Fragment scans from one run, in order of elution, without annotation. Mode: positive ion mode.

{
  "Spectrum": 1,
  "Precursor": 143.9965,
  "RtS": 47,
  "x": [84.960, 97.026, 115.970, 120.979, 122.019, 125.984, 127.077, 133.026, 142.029, 143.996],
  "int": [100, 43, 50, 43, 50, 86, 50, 38, 40, 47]
}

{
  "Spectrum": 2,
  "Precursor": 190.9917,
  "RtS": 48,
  "x": [116.965, 137.062, 137.962, 139.981, 140.984, 141.982, 149.968, 167.977, 168.978, 177.989],
  "int": [16, 18, 16, 71, 16, 22, 52, 100, 58, 17]
}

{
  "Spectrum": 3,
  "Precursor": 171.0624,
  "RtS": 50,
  "x": [120.023, 137.060, 142.081, 142.986, 146.993, 152.101, 153.096, 155.107, 167.980, 171.062],
  "int": [16, 12, 11, 10, 13, 11, 13, 12, 14, 100]
}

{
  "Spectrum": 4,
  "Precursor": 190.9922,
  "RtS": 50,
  "x": [98.954, 98.975, 139.978, 143.993, 144.978, 149.973, 167.977, 168.976, 169.954, 190.995],
  "int": [22, 16, 30, 17, 16, 18, 100, 29, 18, 19]
}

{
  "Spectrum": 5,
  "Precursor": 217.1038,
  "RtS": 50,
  "x": [84.963, 105.034, 120.032, 144.007, 148.976, 158.088, 166.109, 183.010, 194.944, 217.103],
  "int": [24, 20, 28, 21, 20, 20, 25, 24, 32, 100]
}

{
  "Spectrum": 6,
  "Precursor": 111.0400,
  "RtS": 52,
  "x": [79.014, 83.049, 87.003, 88.024, 97.027, 99.013, 99.978, 100.031, 109.041, 111.044],
  "int": [49, 44, 74, 72, 67, 36, 40, 41, 40, 100]
}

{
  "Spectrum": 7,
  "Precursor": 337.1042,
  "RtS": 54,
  "x": [145.014, 170.977, 171.141, 182.911, 187.094, 207.038, 291.109, 306.881, 335.056, 337.105],
  "int": [19, 23, 15, 17, 16, 15, 15, 16, 18, 100]
}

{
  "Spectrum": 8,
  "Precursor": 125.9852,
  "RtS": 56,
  "x": [83.048, 84.042, 84.959, 98.949, 99.004, 99.077, 105.018],
  "int": [61, 68, 100, 40, 58, 84, 74]
}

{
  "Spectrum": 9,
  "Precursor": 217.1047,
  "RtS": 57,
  "x": [87.041, 90.053, 113.964, 115.072, 176.028, 176.928, 184.131, 190.989, 195.047, 217.104],
  "int": [20, 21, 19, 20, 18, 20, 27, 28, 22, 100]
}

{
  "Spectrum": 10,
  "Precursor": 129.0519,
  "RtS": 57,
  "x": [87.946, 88.023, 97.992, 113.057, 129.053],
  "int": [33, 40, 47, 24, 100]
}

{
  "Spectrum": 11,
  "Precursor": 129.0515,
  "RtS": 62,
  "x": [98.014, 105.038, 129.050],
  "int": [36, 44, 100]
}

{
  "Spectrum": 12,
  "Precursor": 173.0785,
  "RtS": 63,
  "x": [114.090, 116.970, 137.099, 139.027, 144.990, 150.011, 155.105, 161.004, 171.058, 173.078],
  "int": [17, 9, 10, 10, 12, 17, 10, 13, 11, 100]
}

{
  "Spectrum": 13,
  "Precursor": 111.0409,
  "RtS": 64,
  "x": [87.006, 88.021, 91.031, 96.009, 97.027, 99.011, 100.010, 100.028, 109.030, 111.043],
  "int": [26, 27, 23, 22, 40, 16, 13, 22, 23, 100]
}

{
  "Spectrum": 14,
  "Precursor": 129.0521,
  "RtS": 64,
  "x": [88.023, 97.990, 110.004, 111.041, 115.006, 117.051, 119.010, 127.007, 127.032, 129.053],
  "int": [68, 58, 54, 80, 54, 91, 59, 72, 65, 100]
}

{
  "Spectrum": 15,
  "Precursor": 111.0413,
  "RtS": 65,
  "x": [87.002, 88.023, 92.951, 97.027, 98.002, 99.011, 100.032, 111.044],
  "int": [58, 76, 36, 73, 14, 100, 43, 93]
}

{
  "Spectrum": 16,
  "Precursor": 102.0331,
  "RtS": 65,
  "x": [79.017, 82.016, 84.962, 84.974, 86.033, 88.023, 91.029, 97.027, 97.059, 100.030],
  "int": [37, 10, 12, 15, 10, 100, 11, 32, 6, 11]
}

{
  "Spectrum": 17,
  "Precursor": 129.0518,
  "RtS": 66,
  "x": [88.928, 111.047, 129.052],
  "int": [33, 31, 100]
}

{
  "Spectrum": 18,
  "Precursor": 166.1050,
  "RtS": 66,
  "x": [84.962, 125.987, 131.071, 142.001, 143.969, 144.956, 149.079, 151.095, 154.074, 162.014],
  "int": [100, 87, 82, 73, 77, 92, 99, 81, 75, 69]
}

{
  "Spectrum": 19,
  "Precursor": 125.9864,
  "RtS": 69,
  "x": [84.959, 85.963, 97.063, 97.988, 102.027, 106.993, 110.974],
  "int": [62, 59, 43, 17, 87, 100, 74]
}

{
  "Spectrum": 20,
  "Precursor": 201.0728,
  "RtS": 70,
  "x": [104.067, 112.987, 125.068, 159.969, 160.964, 177.984, 178.998, 181.976, 184.093, 201.072],
  "int": [44, 42, 55, 47, 54, 89, 50, 45, 48, 100]
}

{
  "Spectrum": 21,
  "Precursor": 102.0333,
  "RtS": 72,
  "x": [79.017, 88.008, 88.023, 97.029, 100.041],
  "int": [56, 20, 100, 35, 22]
}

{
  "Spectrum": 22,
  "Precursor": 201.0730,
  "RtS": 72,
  "x": [115.981, 119.960, 128.950, 143.995, 157.032, 172.052, 178.974, 181.039, 183.145, 201.073],
  "int": [54, 47, 48, 46, 46, 48, 46, 36, 38, 100]
}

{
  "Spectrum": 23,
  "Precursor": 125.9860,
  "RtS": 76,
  "x": [80.995, 84.959, 91.010, 96.030, 97.061, 120.977, 125.987],
  "int": [89, 58, 100, 71, 58, 44, 68]
}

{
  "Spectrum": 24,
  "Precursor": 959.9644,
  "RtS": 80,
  "x": [442.988, 497.387, 503.953, 536.743, 606.814, 720.267, 722.879, 807.922, 922.023, 957.500],
  "int": [67, 58, 58, 58, 58, 100, 76, 85, 62, 56]
}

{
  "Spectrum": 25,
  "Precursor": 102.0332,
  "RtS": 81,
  "x": [75.008, 79.017, 84.962, 88.022, 89.028, 91.024, 97.027, 97.116, 98.029, 100.032],
  "int": [14, 47, 14, 100, 14, 14, 43, 8, 13, 16]
}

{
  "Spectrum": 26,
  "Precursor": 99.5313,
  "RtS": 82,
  "x": [75.936, 87.004, 88.006, 88.023, 91.025, 97.028],
  "int": [5, 21, 51, 61, 38, 100]
}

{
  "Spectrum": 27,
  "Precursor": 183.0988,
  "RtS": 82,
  "x": [97.968, 106.035, 113.966, 132.978, 138.100, 140.966, 141.960, 153.069, 159.968, 183.098],
  "int": [39, 16, 31, 14, 15, 14, 100, 15, 58, 62]
}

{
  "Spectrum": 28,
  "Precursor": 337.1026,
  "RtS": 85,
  "x": [127.072, 128.937, 236.948, 243.084, 274.872, 275.251, 293.028, 295.087, 313.209, 337.100],
  "int": [40, 35, 41, 44, 40, 37, 35, 42, 38, 100]
}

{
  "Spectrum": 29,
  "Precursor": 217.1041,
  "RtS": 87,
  "x": [111.077, 126.052, 133.088, 155.070, 156.104, 190.007, 190.122, 194.943, 210.898, 217.105],
  "int": [14, 22, 15, 14, 16, 19, 17, 16, 15, 100]
}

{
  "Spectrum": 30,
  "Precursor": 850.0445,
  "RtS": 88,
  "x": [221.947, 265.326, 359.949, 494.893, 530.044, 548.856, 722.654, 807.934, 807.999, 850.042],
  "int": [12, 12, 15, 12, 12, 13, 12, 16, 100, 37]
}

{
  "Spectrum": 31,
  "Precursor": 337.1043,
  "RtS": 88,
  "x": [207.874, 254.889, 259.042, 274.919, 283.175, 295.884, 314.150, 319.217, 319.289, 337.102],
  "int": [56, 41, 40, 43, 48, 43, 40, 42, 70, 100]
}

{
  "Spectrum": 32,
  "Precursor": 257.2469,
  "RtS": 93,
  "x": [81.074, 125.099, 133.090, 175.049, 182.903, 183.171, 214.974, 233.044, 239.150, 239.948],
  "int": [58, 52, 100, 60, 48, 57, 58, 57, 81, 69]
}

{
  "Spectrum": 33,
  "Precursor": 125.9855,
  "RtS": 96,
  "x": [79.018, 84.958, 99.042, 102.966, 111.024, 112.966, 115.025],
  "int": [39, 100, 32, 25, 26, 34, 40]
}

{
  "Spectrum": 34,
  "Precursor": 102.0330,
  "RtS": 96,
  "x": [79.016, 84.956, 88.023, 97.027, 100.034],
  "int": [40, 40, 100, 47, 25]
}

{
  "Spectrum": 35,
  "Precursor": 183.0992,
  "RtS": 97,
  "x": [97.969, 99.040, 141.958, 143.994, 152.990, 158.994, 159.970, 163.040, 164.022, 183.100],
  "int": [42, 17, 49, 22, 14, 15, 100, 14, 19, 44]
}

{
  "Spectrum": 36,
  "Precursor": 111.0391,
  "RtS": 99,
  "x": [87.002, 88.025, 91.023, 97.027, 99.012, 99.944, 100.009, 100.872, 105.015, 111.042],
  "int": [100, 65, 72, 83, 84, 32, 48, 11, 44, 36]
}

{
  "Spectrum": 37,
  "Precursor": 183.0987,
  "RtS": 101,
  "x": [97.968, 125.023, 125.058, 131.977, 138.057, 141.959, 159.969, 170.979, 178.982, 183.098],
  "int": [80, 20, 21, 19, 19, 37, 90, 19, 22, 100]
}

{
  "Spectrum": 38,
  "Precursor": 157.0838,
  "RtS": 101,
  "x": [78.994, 95.025, 98.996, 106.991, 115.023, 124.007, 126.019, 126.043, 134.989, 139.078],
  "int": [69, 69, 59, 64, 100, 67, 96, 86, 60, 84]
}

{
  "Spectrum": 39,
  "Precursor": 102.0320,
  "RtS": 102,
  "x": [79.017, 84.955, 84.974, 87.930, 88.023, 89.024, 97.028, 97.134, 99.990],
  "int": [22, 7, 10, 9, 100, 15, 28, 7, 5]
}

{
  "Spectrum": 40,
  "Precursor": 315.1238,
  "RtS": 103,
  "x": [97.097, 149.062, 183.056, 187.982, 199.150, 232.080, 247.078, 269.105, 272.912, 297.209],
  "int": [38, 100, 46, 42, 51, 39, 32, 36, 37, 33]
}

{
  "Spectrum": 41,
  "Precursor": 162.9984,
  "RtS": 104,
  "x": [97.992, 102.070, 121.974, 125.983, 138.989, 139.982, 142.027, 149.975, 152.047, 162.996],
  "int": [36, 29, 38, 69, 36, 100, 45, 36, 32, 31]
}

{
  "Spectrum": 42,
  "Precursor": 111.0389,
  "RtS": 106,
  "x": [77.998, 79.018, 87.004, 88.023, 91.029, 96.008, 97.028, 99.014, 109.008, 111.040],
  "int": [69, 82, 54, 95, 81, 57, 83, 64, 100, 59]
}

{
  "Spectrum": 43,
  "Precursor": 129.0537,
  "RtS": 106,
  "x": [89.970, 90.011, 118.040, 119.013, 129.051],
  "int": [69, 9, 58, 57, 100]
}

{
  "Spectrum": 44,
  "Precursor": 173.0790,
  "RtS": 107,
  "x": [87.050, 114.090, 141.968, 143.031, 149.939, 151.034, 155.100, 156.099, 156.137, 173.078],
  "int": [10, 10, 9, 11, 9, 11, 25, 14, 11, 100]
}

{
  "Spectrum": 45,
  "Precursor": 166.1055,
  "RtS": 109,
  "x": [84.957, 87.043, 105.965, 124.088, 125.986, 130.983, 133.053, 133.988, 144.003, 149.966],
  "int": [77, 91, 65, 71, 84, 61, 71, 68, 83, 100]
}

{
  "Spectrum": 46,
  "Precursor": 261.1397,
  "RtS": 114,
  "x": [86.095, 147.070, 165.057, 185.133, 198.110, 205.066, 213.080, 221.039, 244.170, 245.119],
  "int": [51, 50, 52, 53, 100, 55, 51, 53, 56, 57]
}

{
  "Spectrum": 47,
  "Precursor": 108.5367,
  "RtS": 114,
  "x": [87.002, 96.004, 97.026],
  "int": [100, 69, 45]
}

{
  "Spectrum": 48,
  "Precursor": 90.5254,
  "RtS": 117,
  "x": [79.016, 82.085, 88.027, 89.022],
  "int": [49, 62, 100, 39]
}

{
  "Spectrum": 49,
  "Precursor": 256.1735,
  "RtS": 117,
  "x": [133.062, 180.018, 182.910, 207.052, 208.069, 211.019, 211.915, 215.902, 239.149, 250.943],
  "int": [32, 30, 33, 30, 29, 33, 29, 29, 100, 31]
}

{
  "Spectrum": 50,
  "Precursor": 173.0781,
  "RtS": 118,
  "x": [103.886, 130.984, 132.004, 137.060, 137.097, 150.013, 152.052, 155.112, 156.099, 173.080],
  "int": [22, 21, 23, 16, 17, 34, 22, 19, 17, 100]
}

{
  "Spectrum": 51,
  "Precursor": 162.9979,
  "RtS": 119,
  "x": [102.970, 104.064, 105.036, 115.960, 121.974, 122.977, 129.973, 138.987, 139.979, 140.039],
  "int": [19, 21, 32, 27, 22, 21, 19, 23, 100, 21]
}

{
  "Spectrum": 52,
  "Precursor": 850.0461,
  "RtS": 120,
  "x": [299.930, 321.933, 344.777, 363.801, 523.305, 523.946, 620.001, 798.411, 808.001, 850.051],
  "int": [15, 15, 17, 19, 16, 17, 16, 16, 100, 43]
}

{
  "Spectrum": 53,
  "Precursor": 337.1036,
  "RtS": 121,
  "x": [113.068, 167.048, 185.986, 207.880, 224.171, 236.065, 254.099, 298.156, 318.932, 337.106],
  "int": [22, 29, 22, 21, 25, 18, 19, 29, 19, 100]
}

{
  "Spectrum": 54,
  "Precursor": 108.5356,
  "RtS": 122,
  "x": [86.009, 87.000, 89.966, 90.947, 97.026, 99.014],
  "int": [98, 82, 45, 90, 63, 100]
}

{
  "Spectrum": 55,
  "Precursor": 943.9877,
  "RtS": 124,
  "x": [463.381, 467.559, 473.861, 513.365, 601.025, 617.020, 638.047, 671.896, 770.315, 943.998],
  "int": [63, 64, 51, 60, 64, 59, 60, 53, 54, 100]
}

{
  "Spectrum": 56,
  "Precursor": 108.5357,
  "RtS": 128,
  "x": [87.007, 93.058, 98.858],
  "int": [100, 41, 24]
}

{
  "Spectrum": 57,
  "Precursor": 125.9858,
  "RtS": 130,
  "x": [84.960, 89.041, 111.007, 120.999, 124.049],
  "int": [100, 31, 31, 7, 56]
}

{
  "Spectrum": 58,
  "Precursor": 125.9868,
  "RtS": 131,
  "x": [84.960, 99.004, 104.016, 109.066, 109.099, 116.971],
  "int": [100, 36, 40, 45, 29, 39]
}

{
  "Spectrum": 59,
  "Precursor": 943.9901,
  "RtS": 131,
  "x": [333.939, 362.940, 581.187, 586.991, 621.293, 623.118, 701.670, 752.048, 901.980, 943.998],
  "int": [24, 24, 23, 22, 24, 23, 22, 22, 28, 100]
}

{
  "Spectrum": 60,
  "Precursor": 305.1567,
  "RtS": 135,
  "x": [104.963, 153.056, 166.066, 169.053, 181.057, 220.069, 245.047, 261.000, 283.115, 305.158],
  "int": [16, 12, 12, 13, 13, 14, 13, 12, 13, 100]
}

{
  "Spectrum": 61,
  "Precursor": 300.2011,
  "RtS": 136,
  "x": [98.977, 127.039, 133.085, 256.109, 259.138, 268.070, 270.111, 277.063, 278.076, 283.173],
  "int": [27, 27, 58, 30, 43, 68, 27, 34, 28, 100]
}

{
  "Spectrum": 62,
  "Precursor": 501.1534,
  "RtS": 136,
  "x": [137.057, 168.971, 255.972, 277.066, 302.145, 360.241, 369.106, 430.958, 473.934, 501.159],
  "int": [18, 15, 18, 17, 19, 18, 16, 18, 19, 100]
}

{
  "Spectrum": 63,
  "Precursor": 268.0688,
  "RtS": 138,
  "x": [135.084, 182.075, 183.010, 185.079, 215.896, 216.010, 226.029, 227.041, 258.002, 259.067],
  "int": [85, 71, 66, 69, 91, 64, 81, 100, 66, 76]
}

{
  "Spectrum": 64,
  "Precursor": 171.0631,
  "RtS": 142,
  "x": [84.961, 97.990, 111.041, 112.078, 136.927, 141.050, 147.070, 150.014, 159.062, 171.063],
  "int": [11, 10, 10, 11, 11, 10, 10, 11, 11, 100]
}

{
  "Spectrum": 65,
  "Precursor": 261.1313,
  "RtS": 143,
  "x": [89.059, 111.114, 172.099, 178.090, 207.132, 215.143, 219.065, 222.089, 245.091, 261.129],
  "int": [27, 25, 24, 21, 24, 21, 23, 27, 24, 100]
}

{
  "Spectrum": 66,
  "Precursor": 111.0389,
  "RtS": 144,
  "x": [79.018, 88.021, 97.029, 98.018, 99.013, 100.014, 106.033, 109.028],
  "int": [38, 32, 87, 32, 100, 23, 47, 40]
}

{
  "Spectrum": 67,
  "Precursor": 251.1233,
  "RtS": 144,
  "x": [81.033, 149.083, 163.031, 180.138, 182.906, 204.082, 205.086, 228.031, 234.154, 251.126],
  "int": [50, 50, 53, 41, 45, 53, 66, 54, 44, 100]
}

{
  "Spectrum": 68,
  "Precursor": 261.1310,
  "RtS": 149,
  "x": [118.054, 143.998, 149.042, 192.057, 221.044, 228.067, 237.029, 249.085, 251.220, 261.132],
  "int": [36, 34, 32, 32, 41, 34, 28, 36, 33, 100]
}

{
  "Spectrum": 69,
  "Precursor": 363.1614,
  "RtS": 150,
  "x": [147.041, 181.050, 197.035, 204.092, 223.969, 232.072, 250.083, 264.103, 347.120, 363.163],
  "int": [87, 80, 79, 94, 77, 99, 100, 89, 81, 91]
}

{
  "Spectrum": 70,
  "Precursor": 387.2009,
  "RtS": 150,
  "x": [95.052, 207.139, 208.138, 218.034, 250.078, 330.190, 342.187, 344.102, 366.194, 371.228],
  "int": [53, 100, 54, 47, 38, 39, 50, 39, 40, 53]
}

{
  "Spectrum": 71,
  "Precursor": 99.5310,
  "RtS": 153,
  "x": [79.016, 88.023, 96.899, 97.028],
  "int": [47, 42, 62, 100]
}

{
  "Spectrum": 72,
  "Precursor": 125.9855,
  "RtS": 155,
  "x": [81.072, 84.958, 85.965, 96.963, 99.002, 99.079, 109.072],
  "int": [43, 100, 23, 38, 26, 17, 17]
}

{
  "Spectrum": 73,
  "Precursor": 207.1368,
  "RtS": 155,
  "x": [81.036, 127.074, 141.038, 149.122, 161.130, 165.985, 168.173, 189.126, 191.017, 204.073],
  "int": [47, 35, 41, 43, 35, 43, 46, 100, 42, 37]
}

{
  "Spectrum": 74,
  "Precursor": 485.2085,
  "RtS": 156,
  "x": [86.095, 171.061, 172.097, 172.120, 173.101, 182.051, 254.101, 256.106, 293.069, 483.178],
  "int": [12, 19, 93, 22, 12, 13, 100, 20, 17, 26]
}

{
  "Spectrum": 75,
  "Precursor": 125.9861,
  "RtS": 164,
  "x": [76.974, 84.961, 97.032, 113.036, 124.053],
  "int": [4, 100, 31, 60, 43]
}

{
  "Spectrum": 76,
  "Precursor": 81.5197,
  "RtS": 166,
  "x": [79.017, 79.083],
  "int": [100, 14]
}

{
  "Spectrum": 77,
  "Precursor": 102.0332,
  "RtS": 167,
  "x": [79.018, 80.057, 82.020, 84.959, 88.023, 88.044, 91.025, 97.028, 100.032],
  "int": [100, 5, 19, 28, 73, 18, 26, 18, 16]
}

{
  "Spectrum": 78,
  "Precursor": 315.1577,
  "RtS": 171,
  "x": [149.060, 150.065, 199.070, 211.075, 212.079, 223.081, 237.093, 279.139, 280.140, 313.199],
  "int": [43, 25, 24, 61, 21, 24, 21, 100, 40, 21]
}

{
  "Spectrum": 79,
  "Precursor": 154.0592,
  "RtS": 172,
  "x": [79.018, 113.969, 125.010, 127.034, 128.038, 129.052, 136.056, 141.048, 151.044, 154.059],
  "int": [5, 6, 5, 27, 7, 5, 5, 9, 6, 100]
}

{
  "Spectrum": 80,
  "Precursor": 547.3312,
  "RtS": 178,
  "x": [89.061, 134.089, 163.076, 172.097, 177.111, 237.129, 387.257, 473.185, 538.997, 547.330],
  "int": [42, 29, 33, 31, 43, 31, 30, 31, 29, 100]
}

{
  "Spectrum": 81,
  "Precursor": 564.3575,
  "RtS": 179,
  "x": [127.077, 133.086, 177.157, 247.093, 323.143, 356.184, 451.026, 543.298, 547.327, 564.355],
  "int": [36, 30, 28, 33, 31, 30, 29, 33, 40, 100]
}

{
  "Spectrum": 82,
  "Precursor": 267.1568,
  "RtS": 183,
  "x": [85.066, 101.058, 109.102, 132.914, 159.065, 172.100, 186.113, 246.906, 249.149, 267.156],
  "int": [5, 6, 5, 5, 5, 16, 12, 5, 9, 100]
}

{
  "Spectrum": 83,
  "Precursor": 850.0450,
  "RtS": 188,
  "x": [126.088, 304.128, 307.033, 307.100, 519.540, 603.200, 604.204, 675.979, 807.994, 809.005],
  "int": [28, 29, 28, 28, 32, 40, 29, 32, 100, 51]
}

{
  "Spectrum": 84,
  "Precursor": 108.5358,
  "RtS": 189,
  "x": [87.007, 97.514, 98.013, 98.511, 99.525, 99.620, 100.244],
  "int": [54, 39, 43, 100, 5, 9, 33]
}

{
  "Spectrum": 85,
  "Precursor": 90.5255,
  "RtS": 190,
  "x": [79.016, 88.024],
  "int": [100, 35]
}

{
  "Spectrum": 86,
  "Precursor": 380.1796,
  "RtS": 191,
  "x": [99.085, 150.064, 228.195, 238.979, 248.138, 249.140, 250.092, 250.145, 286.063, 380.179],
  "int": [11, 9, 10, 11, 100, 20, 12, 10, 9, 23]
}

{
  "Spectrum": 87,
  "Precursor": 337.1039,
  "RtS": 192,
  "x": [81.034, 148.048, 207.084, 216.890, 221.053, 224.102, 231.151, 263.083, 318.208, 337.103],
  "int": [33, 32, 30, 29, 33, 29, 27, 42, 33, 100]
}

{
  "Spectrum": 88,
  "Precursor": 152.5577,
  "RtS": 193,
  "x": [76.928, 89.059, 93.072, 97.988, 107.084, 108.962, 109.068, 124.085, 135.081, 143.058],
  "int": [100, 90, 52, 70, 77, 54, 65, 55, 70, 94]
}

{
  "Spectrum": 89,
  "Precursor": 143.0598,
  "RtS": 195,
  "x": [82.072, 83.028, 84.958, 86.031, 102.066, 110.972, 119.969, 124.991, 125.985, 143.062],
  "int": [54, 58, 88, 60, 54, 48, 68, 100, 48, 73]
}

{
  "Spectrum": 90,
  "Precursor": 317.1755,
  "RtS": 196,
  "x": [107.049, 133.065, 146.064, 146.993, 147.075, 161.092, 173.079, 175.112, 271.177, 281.163],
  "int": [100, 46, 45, 39, 45, 66, 43, 47, 40, 48]
}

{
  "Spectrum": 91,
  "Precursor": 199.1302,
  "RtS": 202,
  "x": [93.066, 95.048, 131.978, 133.965, 134.032, 156.139, 171.073, 183.150, 184.079, 199.129],
  "int": [8, 10, 12, 8, 10, 22, 8, 36, 7, 100]
}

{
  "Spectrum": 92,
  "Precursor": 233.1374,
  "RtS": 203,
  "x": [130.082, 171.156, 172.097, 174.103, 181.992, 182.108, 194.082, 208.003, 215.070, 215.129],
  "int": [30, 29, 100, 29, 28, 35, 25, 28, 29, 49]
}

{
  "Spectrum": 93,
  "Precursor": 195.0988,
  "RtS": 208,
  "x": [89.059, 101.095, 105.067, 152.955, 159.149, 172.979, 178.076, 179.087, 185.084, 195.100],
  "int": [46, 48, 39, 41, 54, 39, 66, 51, 47, 100]
}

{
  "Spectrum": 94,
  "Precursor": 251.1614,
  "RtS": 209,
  "x": [152.980, 158.023, 167.066, 201.074, 204.085, 215.114, 230.116, 232.071, 235.793, 251.162],
  "int": [25, 34, 25, 25, 27, 29, 30, 26, 30, 100]
}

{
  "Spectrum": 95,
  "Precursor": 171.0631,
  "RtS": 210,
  "x": [87.045, 97.026, 109.103, 125.094, 132.005, 150.022, 150.046, 155.108, 169.064, 171.063],
  "int": [14, 8, 8, 10, 9, 13, 9, 15, 9, 100]
}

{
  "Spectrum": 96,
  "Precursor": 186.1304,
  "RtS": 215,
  "x": [75.026, 127.097, 131.011, 145.103, 162.007, 163.115, 174.079, 180.021, 183.059, 186.127],
  "int": [26, 75, 27, 63, 42, 100, 29, 27, 25, 53]
}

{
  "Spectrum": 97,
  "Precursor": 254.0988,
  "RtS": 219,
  "x": [86.062, 125.092, 143.102, 172.096, 175.109, 177.130, 191.063, 220.126, 228.126, 239.163],
  "int": [54, 37, 49, 100, 37, 38, 37, 39, 49, 46]
}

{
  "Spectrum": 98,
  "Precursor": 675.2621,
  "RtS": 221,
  "x": [133.069, 137.060, 151.039, 169.045, 181.047, 313.092, 328.166, 343.110, 398.179, 538.554],
  "int": [44, 49, 100, 61, 84, 59, 49, 46, 48, 46]
}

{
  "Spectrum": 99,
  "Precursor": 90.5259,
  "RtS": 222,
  "x": [79.017, 80.019, 81.015, 87.006, 88.022],
  "int": [100, 11, 35, 35, 37]
}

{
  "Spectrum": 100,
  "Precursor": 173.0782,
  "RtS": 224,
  "x": [87.043, 88.021, 95.085, 113.093, 114.097, 132.008, 146.054, 150.012, 155.107, 173.078],
  "int": [19, 19, 18, 18, 35, 20, 22, 25, 36, 100]
}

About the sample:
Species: Homo sapiens
Acquired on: maXis
Preparation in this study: Skin swabs extracted; C18 reversed-phase LC-MS/MS, positive mode, maXis qTOF.
Material: skin swab
Method: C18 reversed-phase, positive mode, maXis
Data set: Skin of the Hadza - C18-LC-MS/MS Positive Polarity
